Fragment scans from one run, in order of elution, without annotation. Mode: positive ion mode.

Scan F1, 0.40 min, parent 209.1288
55.055:47 59.050:8 83.049:18 87.044:8 101.060:100 109.076:65 110.060:23 111.055:36 114.066:27 114.091:11 150.055:16 162.091:7 164.071:7 164.107:19 190.087:7 192.066:12 192.102:20 209.129:68

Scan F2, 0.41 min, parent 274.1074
70.065:1 72.081:1 84.081:1 86.097:1 97.029:1 114.066:1 116.071:1 130.050:1 138.055:1 144.102:1 159.028:31 215.094:29 216.098:4 221.092:1 230.139:1 239.103:1 258.134:2 274.107:100

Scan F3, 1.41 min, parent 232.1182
76.040:78 81.034:26 95.049:59 97.065:32 99.044:31 100.076:22 109.065:22 113.060:100 126.055:31 127.076:28 130.065:100 137.060:32 151.076:35 155.071:41 179.071:22 179.107:31 197.081:45 215.091:33

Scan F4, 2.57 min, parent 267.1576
81.070:14 99.044:23 109.065:26 123.081:15 131.086:14 141.091:14 145.101:21 161.133:17 171.117:19 173.096:22 185.133:22 187.097:16 191.107:26 203.143:24 221.154:26 231.138:28 249.148:38 267.157:100

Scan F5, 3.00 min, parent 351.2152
93.070:19 95.086:19 99.044:31 101.060:16 107.086:17 109.065:21 119.086:15 123.081:16 125.060:15 125.096:22 127.076:14 149.096:17 165.091:15 167.107:19 180.102:17 196.097:16 293.175:18 351.213:100

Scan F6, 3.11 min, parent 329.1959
95.086:56 99.044:55 107.086:61 123.081:77 125.096:65 127.076:100 137.097:45 141.091:64 149.096:70 167.107:73 183.102:48 195.102:46 209.118:55 251.070:50 267.159:83 277.144:46 293.175:70 295.154:55

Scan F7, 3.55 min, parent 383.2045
59.049:31 91.891:18 93.070:17 95.049:20 95.086:22 99.044:37 107.086:20 109.101:19 123.081:17 145.101:17 149.096:17 153.091:18 155.107:17 165.091:17 209.118:17 331.190:18 349.201:20 383.205:100

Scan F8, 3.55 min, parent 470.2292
83.086:2 138.055:2 141.066:3 166.050:2 180.102:6 215.128:5 345.145:100 345.180:3 346.148:21 470.229:2

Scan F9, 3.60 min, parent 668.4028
55.055:5 126.091:6 166.086:8 174.091:7 180.102:36 192.103:15 210.113:12 216.102:30 233.129:100 234.113:8 234.132:11 251.139:11 316.203:9 317.186:40 318.190:9 335.196:5 358.212:20 376.223:15

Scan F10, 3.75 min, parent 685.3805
126.092:13 150.092:9 166.087:7 168.102:12 180.102:35 208.097:12 210.113:15 232.097:34 233.100:8 250.107:58 251.111:10 268.118:100 269.122:12 293.187:18 333.181:16 357.181:8 375.191:18 393.202:11

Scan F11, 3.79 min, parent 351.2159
95.086:10 99.044:21 107.086:11 109.065:11 125.060:8 125.096:16 135.081:11 137.096:8 147.117:9 149.096:12 153.091:9 165.091:8 180.102:7 183.102:20 209.118:11 293.175:15 333.206:17 351.214:100

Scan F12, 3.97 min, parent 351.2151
81.070:4 91.892:5 95.086:7 99.044:6 107.086:5 111.081:6 121.101:5 123.081:6 125.096:7 133.101:8 147.117:5 153.091:6 165.091:5 209.118:7 275.128:5 289.180:5 333.205:8 351.214:100

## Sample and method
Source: Homo sapiens
Acquired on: Q Exactive
Study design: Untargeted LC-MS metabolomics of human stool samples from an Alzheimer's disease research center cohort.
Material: stool
Title: U19 Stanford ADRC Samples
Tags: metabolomics, stool samples
Accession: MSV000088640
